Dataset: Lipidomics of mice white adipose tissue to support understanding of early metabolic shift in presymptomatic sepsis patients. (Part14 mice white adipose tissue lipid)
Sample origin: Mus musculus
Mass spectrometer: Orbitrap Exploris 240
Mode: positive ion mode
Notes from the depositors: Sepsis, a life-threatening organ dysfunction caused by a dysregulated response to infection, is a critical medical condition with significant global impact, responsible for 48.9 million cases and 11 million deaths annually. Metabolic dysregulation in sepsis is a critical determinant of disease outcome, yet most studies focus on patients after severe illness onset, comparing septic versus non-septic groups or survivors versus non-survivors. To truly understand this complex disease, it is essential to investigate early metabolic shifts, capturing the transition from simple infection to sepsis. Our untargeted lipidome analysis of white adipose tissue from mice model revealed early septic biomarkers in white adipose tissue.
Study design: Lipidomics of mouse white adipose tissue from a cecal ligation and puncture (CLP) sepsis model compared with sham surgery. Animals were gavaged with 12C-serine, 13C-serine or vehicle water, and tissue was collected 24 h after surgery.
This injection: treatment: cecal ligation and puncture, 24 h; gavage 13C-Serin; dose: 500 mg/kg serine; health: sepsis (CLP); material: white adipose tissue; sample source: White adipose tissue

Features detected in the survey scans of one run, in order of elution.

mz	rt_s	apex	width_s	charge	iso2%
1134.254	838	1.5e6	6	-	-
1137.253	838	1.2e6	4	1	-
1172.305	838	6.3e5	3	1	-
359.029	838	6.2e5	5	-	-
1207.322	838	6.1e5	3	-	-
1162.285	838	3.8e5	4	1	82
274.274	838	3.2e5	19	-	-
344.228	838	3.1e5	9	-	-
445.120	838	3.1e5	8	-	-
804.490	838	2.7e5	68	-	-
549.507	838	2.4e5	14	-	-
564.359	838	2.1e5	7	-	-
470.368	838	2.0e5	17	-	-
823.666	838	1.8e6	5	1	14
1326.227	838	1.3e6	9	1	-
701.409	838	5.5e5	18	-	-
224.128	838	3.3e5	29	-	-
1311.196	838	2.3e5	7	-	-
690.603	839	9.3e5	8	-	-
695.558	839	7.8e5	4	1	-
1382.290	839	7.4e5	10	-	-
610.625	839	5.4e5	31	-	-
718.598	840	1.8e6	5	1	25
1237.178	840	1.8e6	3	1	65
1068.366	840	1.4e6	3	1	90
1082.371	840	1.1e6	3	1	83
723.555	840	7.6e5	3	-	-
1081.362	840	7.5e5	3	-	-
739.523	840	6.0e5	3	1	-
760.645	840	5.7e5	5	1	-
697.537	840	5.1e5	7	1	-
713.513	840	3.7e5	11	-	-
1241.177	840	3.5e5	3	-	-
998.288	840	3.3e5	3	1	65
963.252	840	3.2e5	3	-	-
938.304	840	2.1e5	3	-	-
1056.277	840	2.5e6	3	1	-
1114.341	840	9.1e5	3	1	-
1112.338	840	7.9e5	3	1	-
774.661	840	7.4e5	4	1	-
818.226	840	6.2e5	3	1	59
1445.256	840	5.5e5	14	1	-
746.630	840	5.0e5	4	1	-
605.512	840	4.2e5	3	1	-
1067.349	840	3.4e5	3	-	-
1391.190	840	3.1e5	12	-	-
702.214	840	1.9e5	13	-	-
1443.257	841	5.9e5	13	-	-
686.440	841	5.2e5	18	1	-
628.551	842	1.1e6	8	-	-
633.506	842	5.1e5	7	1	-
649.479	842	4.1e5	7	-	-
1204.239	842	1.1e6	5	1	108
684.613	842	4.6e5	8	1	-
1203.224	842	2.2e5	3	-	-
966.315	842	2.1e5	3	1	-
258.098	842	1.9e5	13	-	-
631.528	843	2.5e6	4	1	9
626.572	843	2.2e6	4	1	7
1131.350	843	1.9e6	5	1	56
1140.734	843	1.0e6	4	1	36
647.502	843	9.2e5	4	1	-
1219.255	843	7.8e5	4	1	76
1218.254	843	6.1e5	4	-	-
776.653	843	4.3e5	5	1	-
668.620	843	4.2e5	5	1	-
1067.646	843	3.8e5	3	1	-
704.583	843	2.8e5	4	-	-
1081.236	843	2.5e5	4	1	-
591.535	843	2.0e5	3	-	-
1217.237	843	1.9e5	3	-	-
569.434	843	1.9e5	10	-	-
1080.240	843	1.8e5	4	-	-
1074.287	844	2.1e6	5	1	97
1130.349	844	1.5e6	5	-	-
1078.285	844	8.3e5	5	1	-
831.695	844	4.1e5	5	1	-
1096.216	844	1.9e5	3	1	58
596.598	844	1.9e5	3	-	-
1102.317	844	5.0e5	5	1	102
730.597	844	4.2e5	4	1	-
710.629	845	2.2e6	6	1	11
659.522	845	2.0e6	7	1	9
666.687	845	1.5e6	5	1	13
593.598	845	1.5e6	5	1	7
709.514	845	1.3e6	23	-	-
675.495	845	1.2e6	7	1	17
696.615	845	1.1e6	6	1	13
680.619	845	7.3e5	4	1	-
615.581	845	3.2e5	4	1	-
828.685	845	2.8e5	5	1	-
706.495	845	2.7e5	12	-	-
735.554	845	2.4e5	3	-	-
966.228	845	2.1e5	3	-	-
673.517	846	1.4e6	4	1	-
694.635	846	5.4e5	4	1	-
967.226	846	2.6e5	3	1	-
878.700	846	2.2e5	5	1	-
226.952	846	2.0e5	16	-	-
624.629	847	3.8e5	4	1	-
724.534	847	2.7e5	14	-	-
1172.305	848	2.1e6	3	1	108
1144.273	848	1.0e6	3	1	-
1162.285	848	4.6e5	3	1	62
666.640	848	2.0e5	3	-	-
685.436	848	9.6e5	19	-	-
1207.301	848	7.5e5	3	1	74
1206.302	848	6.1e5	3	-	-
1190.312	848	4.5e5	5	1	-
1158.286	848	4.5e5	5	1	87
1263.357	848	3.1e5	3	1	93
1251.228	848	2.0e5	3	1	-
1136.253	849	6.2e5	5	-	-
648.629	849	3.6e5	4	1	-
1024.339	849	1.8e5	3	1	91
608.598	850	2.4e5	3	-	-
740.640	850	2.0e5	5	-	-
1354.253	850	2.0e5	12	1	-
1232.273	850	2.5e6	4	1	-
803.700	850	4.7e5	5	-	-
1206.231	850	4.3e5	4	-	-
758.605	850	4.0e5	6	1	-
1218.255	850	4.0e5	3	-	-
854.700	850	4.0e5	8	-	-
1322.320	850	3.7e5	4	-	-
683.558	850	2.7e5	3	-	-
678.604	851	7.8e5	3	1	-
1348.087	851	6.7e5	3	1	-
1225.302	851	5.5e5	4	1	75
1324.322	851	5.2e5	13	-	-
798.681	851	3.6e5	3	-	-
721.610	851	3.1e5	3	-	-
1326.322	851	3.1e5	3	-	-
654.596	851	2.5e5	3	-	-
694.598	851	2.4e5	3	-	-
820.664	851	1.8e5	3	-	-
723.531	852	9.8e5	14	-	-
888.303	852	4.9e5	3	-	-
1281.369	852	4.7e5	3	1	73
628.195	852	2.0e5	88	-	-
855.703	852	2.1e5	7	-	-
660.489	852	1.9e5	8	-	-
816.300	853	1.2e6	3	1	51
1067.644	853	7.3e5	3	1	-
299.062	853	4.0e5	4	-	-
359.029	853	3.7e5	3	-	-
777.237	853	3.1e5	5	-	-
227.448	853	2.5e5	6	-	-
616.463	853	2.4e5	114	-	-
759.567	853	2.4e5	5	-	-
1284.363	853	2.2e5	10	-	-
487.393	853	2.0e5	7	-	-
1335.391	854	1.5e6	5	-	-
1140.733	854	1.3e6	3	1	38
1296.566	854	1.2e6	3	1	-
1316.293	854	1.1e6	3	1	80
1295.164	854	9.5e5	3	1	96
1294.565	854	8.8e5	3	-	-
203.086	854	8.5e5	4	-	-
1315.294	854	7.8e5	3	-	-
1297.205	854	6.5e5	3	-	-
1260.328	854	5.5e5	3	-	-
1280.365	854	5.5e5	9	-	-
1085.674	854	4.9e5	3	-	-
1400.120	854	4.8e5	3	-	-
468.389	854	3.6e5	122	-	-
297.082	854	2.9e5	11	-	-
1148.322	854	2.4e5	13	-	-
844.679	854	2.4e5	8	-	-
1266.349	854	2.2e5	22	-	-
720.613	854	2.0e5	3	-	-
1321.380	854	6.7e5	4	-	-
656.594	854	5.6e5	4	-	-
616.603	854	5.5e5	2	-	-
905.668	854	4.8e5	3	-	-
710.518	854	3.5e5	27	-	-
355.070	854	2.4e5	5	-	-
327.201	854	2.4e5	7	-	-
776.675	854	2.4e5	3	-	-
672.410	854	1.9e5	11	-	-
634.614	855	1.4e6	3	1	-
788.676	855	1.1e6	5	1	-
753.542	855	9.2e5	3	1	-
707.703	855	4.5e5	4	1	-
625.238	855	2.3e5	25	-	-
837.682	855	2.2e6	5	1	17
760.646	855	7.0e5	3	1	-
774.661	855	5.7e5	5	-	-
1200.072	856	3.3e5	3	-	-
670.634	857	9.4e5	4	1	-
1232.040	857	9.3e5	3	1	35
749.485	857	4.1e5	4	-	-
792.671	857	3.1e5	7	1	-
704.508	857	2.7e5	6	-	-
740.640	857	2.1e5	8	-	-
656.619	857	2.5e6	4	1	10
1267.261	857	1.4e6	7	-	-
341.305	857	1.4e6	5	1	-
597.545	857	1.3e6	3	1	-
1269.257	857	1.3e6	7	1	-
